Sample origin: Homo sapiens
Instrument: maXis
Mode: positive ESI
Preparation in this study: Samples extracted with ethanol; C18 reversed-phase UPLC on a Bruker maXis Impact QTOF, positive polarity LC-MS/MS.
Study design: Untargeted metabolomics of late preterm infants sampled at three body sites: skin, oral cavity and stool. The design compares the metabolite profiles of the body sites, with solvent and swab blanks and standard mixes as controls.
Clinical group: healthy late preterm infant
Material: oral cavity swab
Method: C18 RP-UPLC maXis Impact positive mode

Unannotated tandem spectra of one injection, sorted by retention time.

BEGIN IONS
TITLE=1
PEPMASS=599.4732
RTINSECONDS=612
597.4899 3
597.3339 2
413.3712 5
412.3680 27
411.3658 70
411.2960 3
365.1441 3
319.1865 3
318.1786 14
317.1744 100
317.1280 6
315.1604 4
195.1005 3
191.0310 2
183.1039 2
107.0877 2
END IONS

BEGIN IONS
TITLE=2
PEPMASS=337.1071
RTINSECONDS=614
337.1078 100
335.1866 8
95.0858 5
END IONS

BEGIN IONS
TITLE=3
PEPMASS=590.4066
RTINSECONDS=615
590.4063 100
563.3841 6
539.2766 2
505.3371 4
481.2304 3
447.2955 6
438.2913 3
389.2508 3
313.2022 2
307.1022 3
261.1359 3
249.0616 4
232.1149 4
204.0921 3
203.0925 4
174.0726 7
117.0906 4
115.0766 2
END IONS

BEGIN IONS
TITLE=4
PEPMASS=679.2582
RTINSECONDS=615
367.1395 4
366.1423 20
365.1387 100
365.0616 2
339.1132 2
338.1096 9
337.1070 41
END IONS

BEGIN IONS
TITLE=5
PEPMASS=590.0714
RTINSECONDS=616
590.0712 100
563.3829 4
505.3380 5
481.2307 3
447.2978 5
389.2535 5
365.1479 4
307.1078 3
249.0648 5
247.0509 3
232.1124 2
209.0337 4
204.0918 3
203.0956 5
175.0701 3
174.0734 6
155.0788 3
117.0934 3
END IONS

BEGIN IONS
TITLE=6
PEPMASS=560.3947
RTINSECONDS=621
560.3963 100
557.4225 3
337.1017 3
177.1157 4
166.0938 3
133.0875 6
89.0602 3
END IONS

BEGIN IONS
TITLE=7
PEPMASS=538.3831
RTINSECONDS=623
538.3821 100
489.8134 21
471.8024 19
453.7863 20
444.8102 19
427.8041 13
426.8009 55
408.7886 13
382.8062 10
381.8037 58
363.7971 24
354.8161 20
337.8087 13
336.8057 47
318.7957 28
309.8155 14
282.2824 11
262.2537 10
END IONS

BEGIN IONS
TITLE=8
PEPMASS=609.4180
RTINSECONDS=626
609.4186 100
563.3791 7
505.3418 5
496.3256 3
467.3086 4
447.2936 9
438.7896 3
438.2885 4
389.2528 6
313.1996 3
261.1368 2
249.0628 4
232.1158 4
204.0929 3
203.0945 3
175.1329 3
174.0724 6
117.0926 4
END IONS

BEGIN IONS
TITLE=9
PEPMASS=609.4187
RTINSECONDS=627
609.4183 100
563.3785 5
505.3375 6
496.3337 3
467.3112 3
447.2976 8
438.2934 4
409.2721 3
389.2535 7
331.2096 3
249.0667 5
247.0495 3
232.1164 4
209.0320 3
204.0944 3
203.0933 5
174.0743 9
117.0909 4
END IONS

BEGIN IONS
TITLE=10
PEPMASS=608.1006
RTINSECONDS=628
563.3795 68
505.3380 51
467.8178 31
467.3123 59
447.2939 82
409.2735 33
389.2510 56
380.2497 42
365.1445 32
313.2010 33
261.1363 36
232.1152 46
203.0941 100
175.1339 35
175.0686 31
174.0722 63
155.0789 41
117.0923 37
END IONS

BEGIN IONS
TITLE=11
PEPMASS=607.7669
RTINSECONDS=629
563.3773 87
506.3489 33
505.3363 83
467.3135 57
447.2978 100
438.2897 55
409.2702 40
389.2527 73
380.2476 55
313.1994 43
307.1111 33
261.1358 48
249.0646 45
233.1106 33
232.1115 60
203.0945 85
174.0743 53
117.0921 54
END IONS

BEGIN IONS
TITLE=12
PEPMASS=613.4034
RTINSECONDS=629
611.0909 6
610.7574 16
610.4220 50
610.0878 100
609.7535 44
563.3793 8
539.2791 6
505.3393 7
481.2354 6
447.3005 9
365.1448 8
307.1064 8
249.0625 9
247.0501 9
232.1134 7
209.0333 7
203.0941 8
174.0725 11
END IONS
